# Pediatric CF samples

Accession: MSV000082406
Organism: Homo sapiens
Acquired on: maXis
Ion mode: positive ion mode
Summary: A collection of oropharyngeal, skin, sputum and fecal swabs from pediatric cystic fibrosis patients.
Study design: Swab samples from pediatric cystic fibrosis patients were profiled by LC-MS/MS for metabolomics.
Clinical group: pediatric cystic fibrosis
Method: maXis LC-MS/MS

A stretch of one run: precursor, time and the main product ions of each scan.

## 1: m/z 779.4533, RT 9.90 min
m/z | intensidade
779.4536 | 1000
184.0704 | 398
599.5050 | 84
777.4954 | 74
146.9792 | 61
723.4860 | 56
115.0709 | 53
776.4188 | 48
233.1641 | 47
621.4162 | 45
87.0399 | 45
177.1058 | 45
643.5103 | 45
447.2861 | 43
186.1233 | 40
775.4590 | 39
367.0645 | 38
117.0839 | 36
283.2625 | 36
323.2632 | 36
595.4791 | 35
777.5557 | 33
157.1191 | 32
309.2803 | 31
597.4876 | 31
479.3248 | 30
215.1638 | 29
291.2168 | 29
307.1246 | 29
325.2006 | 28
338.1029 | 27
569.9031 | 27
480.2797 | 26
337.1203 | 26
723.4035 | 26
389.2951 | 25

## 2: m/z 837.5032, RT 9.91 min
m/z | intensidade
837.5002 | 1000
835.0278 | 251
835.5211 | 213
834.6992 | 202
309.2771 | 201
835.5873 | 150
133.0838 | 131
835.7039 | 108
555.3979 | 94
834.6145 | 83
166.0859 | 77
834.5459 | 70
165.0867 | 68
556.4093 | 60
310.2797 | 58
511.3739 | 57
833.4530 | 51
833.5695 | 50
834.7773 | 47
826.5130 | 46
184.0725 | 46
131.0698 | 46
254.1405 | 45
835.4494 | 40
221.1220 | 39
735.3938 | 38
326.1665 | 38
259.2068 | 36
833.6274 | 36
177.1047 | 35
311.2988 | 35
327.1917 | 32
297.2769 | 31
342.2322 | 31

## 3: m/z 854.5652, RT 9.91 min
m/z | intensidade
854.5664 | 1000
283.2599 | 986
852.7076 | 956
309.2760 | 669
851.4706 | 551
555.3995 | 458
165.0898 | 382
293.1335 | 229
851.5670 | 212
852.4932 | 192
133.0835 | 165
852.4523 | 155
831.6245 | 152
177.1098 | 150
371.2979 | 145
850.3463 | 144
689.6161 | 132
851.6596 | 131
225.1404 | 127
175.1312 | 126
452.5366 | 126
850.5618 | 125
546.8414 | 124
371.2314 | 122
694.4186 | 122
186.1183 | 119
359.2840 | 119
852.8077 | 117
538.3957 | 115
302.6976 | 112
221.1424 | 111
134.0832 | 108
135.1145 | 108
188.1470 | 107
846.5514 | 106
767.5336 | 104

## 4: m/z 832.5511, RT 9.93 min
m/z | intensidade
309.2750 | 1000
133.0817 | 519
555.3970 | 482
117.0882 | 325
283.2587 | 319
177.1110 | 295
184.0689 | 287
668.3323 | 287
165.0918 | 285
611.2571 | 259
511.3830 | 252
556.4082 | 242
188.1018 | 239
499.1443 | 237
425.0635 | 234
481.1316 | 231
555.2192 | 228
639.3455 | 218
829.6177 | 216
687.4932 | 193
310.2755 | 192
210.1131 | 182
741.3989 | 173
829.5526 | 168
537.2622 | 160
556.2020 | 160
387.0207 | 159
369.0049 | 157
830.5504 | 151
287.1424 | 150
509.1924 | 140
610.3396 | 137
714.4136 | 137
189.0712 | 135
512.3887 | 134
523.3785 | 130

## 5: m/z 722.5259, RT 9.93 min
m/z | intensidade
283.2612 | 1000
175.1284 | 635
309.2796 | 416
505.3342 | 337
447.2923 | 315
719.4843 | 292
720.6337 | 284
412.2811 | 259
722.5282 | 250
233.1723 | 230
117.0862 | 218
720.4975 | 194
284.2592 | 186
719.5516 | 178
99.0773 | 165
679.4675 | 165
407.3253 | 161
309.2441 | 159
430.2957 | 158
157.1171 | 157
177.1140 | 157
184.0691 | 149
513.3342 | 149
155.1766 | 147
681.4527 | 143
720.5544 | 142
234.1754 | 141
291.2102 | 141
407.2953 | 137
371.2270 | 130
621.4157 | 130
335.2414 | 129
349.2652 | 126
411.3682 | 126
563.3783 | 125
439.2751 | 120

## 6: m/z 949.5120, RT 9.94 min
m/z | intensidade
949.5218 | 1000
283.2645 | 373
309.2762 | 302
133.0855 | 212
115.0659 | 129
947.6622 | 123
947.7027 | 109
277.2069 | 105
293.2060 | 103
947.1306 | 103
393.2038 | 99
307.2527 | 87
175.0982 | 85
623.2663 | 85
265.1580 | 79
177.1115 | 75
946.7357 | 72
337.1028 | 72
535.3915 | 68
272.0898 | 68
165.0320 | 67
183.2094 | 66
485.3702 | 65
328.1677 | 64
644.5466 | 64
393.1544 | 63
946.5737 | 63
323.2579 | 62
533.2952 | 62
786.5821 | 61
395.0229 | 58
472.3033 | 58
741.3879 | 58
310.2764 | 57
149.0476 | 57
286.6936 | 57

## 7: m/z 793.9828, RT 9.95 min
m/z | intensidade
793.9857 | 1000
791.5140 | 431
309.2726 | 421
791.6791 | 331
790.6744 | 328
184.0733 | 202
791.0085 | 199
165.0896 | 166
512.3876 | 156
249.1128 | 148
792.0157 | 140
283.2597 | 140
555.4041 | 139
233.1745 | 119
157.1210 | 109
556.4047 | 108
791.6035 | 107
511.3737 | 105
338.1086 | 97
273.1090 | 88
232.1237 | 79
133.0820 | 75
782.9804 | 74
315.2838 | 74
319.2242 | 73
568.3076 | 73
221.1357 | 71
210.1172 | 70
790.5521 | 64
265.1035 | 63
449.3014 | 62
115.0725 | 62
782.4865 | 60
323.1995 | 60
505.3356 | 60
745.4064 | 59

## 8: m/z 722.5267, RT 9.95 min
m/z | intensidade
283.2615 | 1000
720.6340 | 629
175.1278 | 427
719.4681 | 392
309.2849 | 314
722.5267 | 214
133.0823 | 190
720.5075 | 173
117.0872 | 169
157.1198 | 165
233.1743 | 163
184.0704 | 163
427.2953 | 146
291.2181 | 144
177.1089 | 142
309.2307 | 135
506.3349 | 134
467.8009 | 124
485.3742 | 115
443.3444 | 110
273.1997 | 108
429.2777 | 102
563.3895 | 102
188.1041 | 100
297.2756 | 100
488.3286 | 100
619.4045 | 98
302.2097 | 94
689.4513 | 93
284.2648 | 91
408.2534 | 91
456.2921 | 89
719.6473 | 88
447.2776 | 87
251.1232 | 85
561.3515 | 85

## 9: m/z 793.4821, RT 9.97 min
m/z | intensidade
793.4796 | 1000
791.5023 | 309
309.2747 | 214
184.0715 | 199
791.0043 | 197
791.6841 | 157
133.0810 | 143
165.0892 | 142
555.4023 | 137
188.1010 | 119
254.1372 | 112
789.5125 | 103
790.6696 | 102
791.5671 | 91
210.1166 | 88
249.1068 | 85
511.3806 | 84
790.6199 | 82
293.1345 | 81
790.5414 | 75
233.1759 | 64
782.5068 | 63
337.1023 | 56
311.2935 | 56
556.4050 | 56
193.1124 | 55
175.1302 | 54
605.5411 | 52
250.1136 | 52
283.1739 | 51
298.1648 | 51
359.2921 | 46
365.1411 | 46
781.0789 | 45
367.2729 | 40
477.3549 | 39

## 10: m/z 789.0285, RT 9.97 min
m/z | intensidade
184.0702 | 1000
786.6019 | 679
309.2744 | 233
789.0270 | 230
165.0889 | 188
555.4021 | 167
511.3734 | 166
293.1376 | 141
785.5931 | 104
177.1086 | 102
445.2333 | 97
310.2839 | 95
232.1251 | 94
133.0806 | 82
556.4097 | 66
603.5201 | 64
365.1278 | 61
189.0732 | 53
89.0556 | 53
782.9892 | 53
487.8047 | 52
265.0951 | 51
87.0414 | 50
337.1018 | 47
785.4795 | 46
221.1360 | 45
265.1614 | 45
283.2598 | 44
291.1969 | 43
477.3548 | 43
605.5596 | 43
134.0837 | 43
249.1071 | 41
475.3343 | 41
512.3863 | 41

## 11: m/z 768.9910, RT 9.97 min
m/z | intensidade
283.2611 | 1000
768.9885 | 975
555.3992 | 913
165.0877 | 807
184.0694 | 744
556.4083 | 711
766.5185 | 687
133.0817 | 674
767.0134 | 656
177.1081 | 645
249.1109 | 527
293.1359 | 471
284.2614 | 428
221.1321 | 409
765.6586 | 358
511.3795 | 333
766.6492 | 318
283.1764 | 272
167.1026 | 256
745.4119 | 220
117.0909 | 206
760.9692 | 200
765.4410 | 190
166.0924 | 180
534.8033 | 180
109.0957 | 177
309.2733 | 176
243.1447 | 175
767.4554 | 175
513.3986 | 172
765.5709 | 162
341.2809 | 159
487.3209 | 159
549.2842 | 159
765.5081 | 153

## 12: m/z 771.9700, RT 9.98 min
m/z | intensidade
771.9683 | 1000
769.6145 | 527
184.0698 | 301
769.4951 | 274
581.3236 | 163
768.9948 | 155
511.3766 | 132
210.1145 | 128
769.5510 | 118
555.3995 | 114
769.9952 | 106
309.2757 | 96
133.0808 | 83
553.3369 | 79
408.2393 | 75
768.5571 | 73
249.1100 | 70
188.0980 | 68
177.1094 | 67
683.3783 | 64
334.1680 | 63
512.3798 | 56
567.3040 | 54
753.6108 | 54
612.5172 | 53
760.9904 | 52
702.4008 | 52
337.0964 | 50
293.1392 | 48
457.3321 | 47
546.2919 | 47
234.1790 | 45
284.2683 | 45
606.3253 | 45
465.3460 | 45
746.4180 | 43

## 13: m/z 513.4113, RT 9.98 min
m/z | intensidade
513.4135 | 1000
511.3954 | 283
133.0975 | 109
235.1245 | 102
167.1007 | 95
125.0962 | 85
168.0735 | 62
149.1010 | 59
349.1799 | 55
143.1080 | 54
469.3990 | 53
370.3591 | 51
150.0946 | 51
181.0968 | 50
177.1173 | 49
175.1095 | 48
147.0811 | 47
447.3398 | 47
327.2204 | 47
141.1200 | 46
191.1047 | 46
268.2705 | 46
448.3376 | 44
181.1500 | 43
280.0817 | 40
261.1164 | 40
142.9349 | 38
260.1060 | 37

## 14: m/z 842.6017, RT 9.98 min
m/z | intensidade
839.6523 | 1000
838.4698 | 817
233.1705 | 723
175.1312 | 565
840.6598 | 555
839.4675 | 543
117.0881 | 494
842.6076 | 493
157.1195 | 397
563.3798 | 355
273.1847 | 344
309.2792 | 335
533.3861 | 325
283.2614 | 316
291.2207 | 264
679.4637 | 250
737.5008 | 238
561.3557 | 234
674.5046 | 232
505.3313 | 231
310.2766 | 224
133.0803 | 215
840.5007 | 211
215.1454 | 203
389.2557 | 191
360.7514 | 186
159.1331 | 185
242.1911 | 180
840.1086 | 179
838.6645 | 177
834.0867 | 175
447.3307 | 172
840.5881 | 154
357.7707 | 147
564.3704 | 147
446.2875 | 144

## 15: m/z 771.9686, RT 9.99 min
m/z | intensidade
771.9678 | 1000
769.6132 | 538
769.5039 | 401
184.0711 | 367
165.0865 | 268
133.0833 | 198
768.9885 | 186
769.9927 | 182
337.1193 | 128
581.3347 | 116
555.3972 | 108
249.1093 | 93
177.1146 | 89
768.5467 | 88
166.0912 | 87
512.3804 | 86
175.1344 | 85
254.1409 | 74
233.1733 | 73
556.4074 | 71
655.4115 | 71
283.2579 | 68
352.1813 | 65
335.1786 | 63
188.1022 | 62
365.1311 | 62
553.2796 | 61
535.2535 | 61
149.0912 | 56
367.0606 | 54
745.4271 | 54
408.2315 | 50
546.7952 | 50
493.2051 | 49
655.3477 | 49
231.1611 | 48

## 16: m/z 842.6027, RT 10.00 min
m/z | intensidade
842.5964 | 1000
117.0881 | 857
839.6553 | 723
175.1296 | 693
186.1200 | 641
505.3403 | 508
233.1719 | 498
840.6598 | 439
331.2223 | 338
157.1185 | 334
273.1871 | 309
309.2753 | 302
447.2923 | 285
215.1406 | 283
159.1314 | 267
840.1328 | 220
838.4620 | 216
679.4655 | 214
115.0727 | 207
244.1611 | 204
349.2592 | 199
262.1916 | 196
621.4178 | 195
838.5991 | 194
425.3245 | 192
407.2998 | 191
838.5092 | 191
840.4727 | 184
840.5343 | 179
732.5369 | 175
840.1073 | 171
839.4784 | 162
302.2005 | 161
328.7437 | 155
389.2486 | 152
176.1332 | 150

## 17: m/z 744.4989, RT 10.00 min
m/z | intensidade
605.5472 | 1000
184.0710 | 937
165.0885 | 741
555.4003 | 645
309.2756 | 596
177.1092 | 547
744.4911 | 502
249.1095 | 432
133.0828 | 395
293.1342 | 367
511.3738 | 320
741.5449 | 302
556.4003 | 300
310.2824 | 289
512.3804 | 280
311.2961 | 228
210.1101 | 224
411.3578 | 213
265.1662 | 202
607.5635 | 186
601.5155 | 177
736.4843 | 171
113.0537 | 170
221.1324 | 167
327.2021 | 167
412.2896 | 165
521.8026 | 165
149.0907 | 160
195.1205 | 150
602.5247 | 149
742.4614 | 144
557.4077 | 143
742.6365 | 140
244.1485 | 139
617.5202 | 136
606.5456 | 133

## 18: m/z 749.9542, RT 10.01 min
m/z | intensidade
749.9569 | 1000
747.4730 | 319
311.2896 | 302
165.0862 | 281
747.9771 | 247
337.1033 | 237
283.2610 | 220
605.5582 | 219
309.2777 | 209
606.5548 | 203
555.4026 | 190
293.1407 | 181
249.1103 | 173
746.9791 | 170
312.2951 | 164
133.0807 | 132
177.1115 | 129
556.4116 | 126
276.1529 | 110
412.2821 | 107
184.0744 | 102
166.0862 | 100
747.6428 | 94
557.4178 | 90
337.1577 | 88
449.3098 | 83
701.3838 | 78
738.9634 | 77
738.4514 | 74
608.5563 | 72
747.5709 | 69
463.2448 | 67
511.3717 | 65
353.3143 | 62
512.4008 | 62
219.1196 | 61

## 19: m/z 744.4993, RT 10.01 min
m/z | intensidade
184.0699 | 1000
293.1359 | 913
605.5457 | 842
309.2748 | 824
744.5056 | 771
177.1107 | 708
165.0883 | 570
249.1096 | 512
555.4046 | 502
511.3788 | 482
166.0900 | 442
606.5521 | 365
512.3793 | 337
133.0810 | 322
311.2917 | 286
89.0553 | 262
397.3837 | 248
283.1730 | 229
741.5866 | 225
188.1008 | 211
145.0468 | 209
210.1101 | 205
327.2077 | 199
254.1369 | 195
175.0929 | 192
233.1004 | 180
742.5915 | 174
736.0040 | 156
295.6891 | 152
741.5416 | 151
144.0745 | 146
185.0731 | 146
310.2754 | 143
742.5291 | 143
678.4304 | 141
738.4766 | 140

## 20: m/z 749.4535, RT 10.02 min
m/z | intensidade
749.4547 | 1000
747.4674 | 191
746.9791 | 164
605.5509 | 159
184.0716 | 139
293.1351 | 132
311.2911 | 125
555.4015 | 124
606.5513 | 118
177.1106 | 109
747.6572 | 107
337.1006 | 91
309.2738 | 90
747.5728 | 68
165.0815 | 63
294.1395 | 63
232.1275 | 57
249.1037 | 56
556.4025 | 56
745.5075 | 55
310.2914 | 53
312.2944 | 53
144.0734 | 49
524.2834 | 48
221.1381 | 48
511.3762 | 48
430.2923 | 47
745.4075 | 47
276.1572 | 46
283.2587 | 46
746.5896 | 44
746.6331 | 43
89.0547 | 43
253.1275 | 42
207.1341 | 41
412.2759 | 39

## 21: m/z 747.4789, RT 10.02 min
m/z | intensidade
309.2758 | 1000
165.0877 | 895
605.5491 | 713
555.4029 | 599
184.0687 | 549
747.4871 | 539
511.3803 | 421
311.2924 | 376
133.0838 | 370
293.1404 | 342
337.1025 | 338
606.5478 | 330
745.5344 | 299
177.1097 | 281
232.1270 | 230
221.1388 | 212
556.4055 | 212
745.4153 | 205
745.0054 | 205
283.2635 | 186
249.1114 | 182
736.5004 | 171
523.2908 | 162
524.7804 | 162
307.1689 | 155
283.1806 | 150
265.1066 | 143
512.3832 | 139
412.2859 | 135
431.3122 | 133
738.4512 | 130
744.4951 | 129
435.3411 | 126
732.5653 | 122
144.0743 | 120
738.9561 | 119

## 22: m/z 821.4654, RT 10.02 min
m/z | intensidade
821.4650 | 1000
184.0694 | 99
353.0045 | 69
767.3777 | 56
309.2801 | 45
412.1324 | 41
354.0167 | 39
765.4111 | 36
339.1404 | 34
305.2447 | 32
175.1268 | 32
819.5489 | 30
337.0996 | 29
297.2352 | 27
395.2055 | 23
757.5607 | 23
199.1134 | 22
561.3689 | 22
818.5522 | 21
654.3381 | 21
310.2842 | 21
817.5651 | 20
509.3969 | 20
447.3085 | 20
293.2119 | 20
819.4377 | 20
570.2482 | 19
449.1811 | 19
234.1112 | 18
264.0202 | 18
323.2614 | 18
419.2464 | 18
590.2680 | 18
291.1913 | 18
349.2039 | 17
420.1358 | 17

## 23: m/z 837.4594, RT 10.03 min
m/z | intensidade
837.4559 | 1000
309.2751 | 644
175.1291 | 349
835.4816 | 343
233.1723 | 314
117.0880 | 299
311.2864 | 87
310.2805 | 87
737.4888 | 82
157.1212 | 78
349.2559 | 74
291.2127 | 70
834.7056 | 68
115.0715 | 67
505.3294 | 65
835.7018 | 63
186.1224 | 58
835.5744 | 54
176.1359 | 53
563.3669 | 48
640.3466 | 47
389.2509 | 47
541.4056 | 47
407.3013 | 46
289.2025 | 44
184.0678 | 42
195.1440 | 42
215.1611 | 41
834.4672 | 41
367.2645 | 40
781.3962 | 40
447.2956 | 39
790.6007 | 39
234.1767 | 38
353.3099 | 37
425.3195 | 36

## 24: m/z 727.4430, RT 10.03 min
m/z | intensidade
727.4425 | 1000
725.5897 | 254
165.0888 | 228
177.1097 | 149
725.4834 | 138
232.1250 | 127
724.9629 | 124
511.3781 | 120
337.2722 | 119
309.2744 | 103
149.0940 | 86
512.3766 | 74
293.1366 | 69
585.5163 | 69
725.8234 | 68
109.0995 | 62
556.4059 | 62
724.5123 | 59
502.2685 | 57
133.0799 | 56
117.0891 | 55
188.1042 | 54
249.1075 | 53
411.3750 | 52
701.4025 | 48
233.1709 | 48
525.3492 | 46
568.4976 | 46
291.2201 | 45
275.1188 | 45
310.2705 | 45
222.1398 | 44
412.2837 | 43
89.0556 | 43
307.1755 | 42
716.4500 | 42

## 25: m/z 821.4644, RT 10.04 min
m/z | intensidade
821.4655 | 1000
184.0711 | 65
765.3932 | 36
337.1027 | 34
819.6381 | 30
355.0131 | 26
523.2540 | 26
175.1281 | 25
325.2747 | 24
87.0418 | 22
125.1335 | 21
747.3905 | 21
353.0222 | 20
323.2505 | 19
423.1950 | 19
309.2767 | 18
239.1477 | 18
395.1970 | 18
326.2728 | 18
419.2443 | 18
819.5652 | 17
352.9942 | 16
411.0898 | 16
766.4050 | 16
818.6027 | 16
691.3241 | 15
339.1450 | 15
692.3334 | 15
756.5530 | 15
327.2058 | 15
289.2510 | 14
355.0526 | 14
522.4220 | 14
524.2632 | 14
367.1327 | 13
818.5513 | 13

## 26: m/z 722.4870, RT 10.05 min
m/z | intensidade
283.2589 | 1000
175.1316 | 524
293.1361 | 370
133.0839 | 328
165.0864 | 324
249.1078 | 307
720.6290 | 275
555.4022 | 251
511.3795 | 206
719.5088 | 204
221.1346 | 181
117.0877 | 165
199.1201 | 160
327.2017 | 160
447.2886 | 155
233.1734 | 154
137.1014 | 146
177.1066 | 143
115.0696 | 131
309.2794 | 129
621.4201 | 128
505.3337 | 125
108.0823 | 123
359.2920 | 121
652.4083 | 118
299.1466 | 114
719.4584 | 114
176.1377 | 112
491.2744 | 112
157.1195 | 110
720.4638 | 110
409.2773 | 108
294.1371 | 106
353.2236 | 96
99.0742 | 95
503.2720 | 94

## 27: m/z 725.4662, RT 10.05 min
m/z | intensidade
249.1079 | 1000
293.1380 | 894
722.4891 | 784
555.4035 | 702
165.0880 | 664
511.3828 | 574
117.0864 | 565
723.4840 | 488
177.1079 | 485
149.0909 | 364
175.1317 | 360
621.4163 | 335
505.3348 | 330
701.3876 | 328
133.0825 | 291
188.1002 | 280
556.4138 | 263
512.3784 | 261
447.3029 | 241
714.4698 | 235
722.5364 | 220
235.1586 | 212
261.1564 | 210
276.1494 | 210
254.1386 | 204
408.2706 | 192
381.2068 | 190
157.1047 | 188
252.1622 | 182
344.9008 | 177
421.1895 | 174
723.5414 | 170
327.2018 | 169

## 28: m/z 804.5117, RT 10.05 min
m/z | intensidade
283.2616 | 1000
341.0109 | 857
184.0729 | 584
415.0919 | 267
471.1439 | 248
397.0743 | 216
801.0394 | 205
359.0196 | 191
801.5309 | 187
528.2099 | 161
745.4734 | 157
527.2063 | 153
342.0146 | 137
473.1516 | 124
801.5868 | 123
251.0177 | 121
117.0874 | 107
295.0064 | 101
165.0877 | 100
335.1456 | 100
453.1342 | 99
800.5543 | 99
309.2403 | 97
284.2740 | 94
621.4913 | 87
261.2268 | 86
296.0213 | 85
337.0969 | 83
557.4218 | 80
802.0401 | 79
99.0374 | 77
309.2810 | 76
361.2837 | 76
749.4948 | 76
269.0291 | 71
804.5213 | 68

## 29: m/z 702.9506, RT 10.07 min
m/z | intensidade
293.1367 | 1000
249.1106 | 842
165.0865 | 553
133.0832 | 458
311.2892 | 435
555.4056 | 400
177.1076 | 383
511.3747 | 369
556.3968 | 277
702.9485 | 274
144.0731 | 226
221.1422 | 225
232.1288 | 208
701.3735 | 206
700.9709 | 188
337.2640 | 180
131.0656 | 174
477.9545 | 173
365.1399 | 171
477.7685 | 170
480.2536 | 161
210.1201 | 160
283.1712 | 159
643.4367 | 157
237.1519 | 156
309.2784 | 155
327.2001 | 151
469.7610 | 151
165.1122 | 150
337.1563 | 150
309.2003 | 148
364.2487 | 145
266.1105 | 140
201.1079 | 139
117.0872 | 132
265.1913 | 132

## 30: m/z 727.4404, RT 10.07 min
m/z | intensidade
725.5839 | 1000
727.4380 | 511
725.5173 | 275
293.1357 | 206
555.4095 | 167
568.4941 | 148
177.1095 | 145
309.2708 | 133
383.3137 | 118
725.4515 | 116
724.5487 | 113
391.1980 | 108
589.5511 | 104
283.1751 | 103
725.8787 | 95
184.0684 | 94
303.1469 | 92
512.4043 | 92
550.5202 | 89
704.7914 | 84
658.4457 | 83
723.5754 | 82
260.1236 | 82
389.2487 | 82
262.2169 | 79
502.2574 | 79
133.0818 | 77
249.1078 | 77
716.9879 | 77
117.0937 | 76
365.1264 | 76
351.2180 | 75
724.9548 | 75
343.2210 | 74
496.3320 | 74
585.5370 | 74
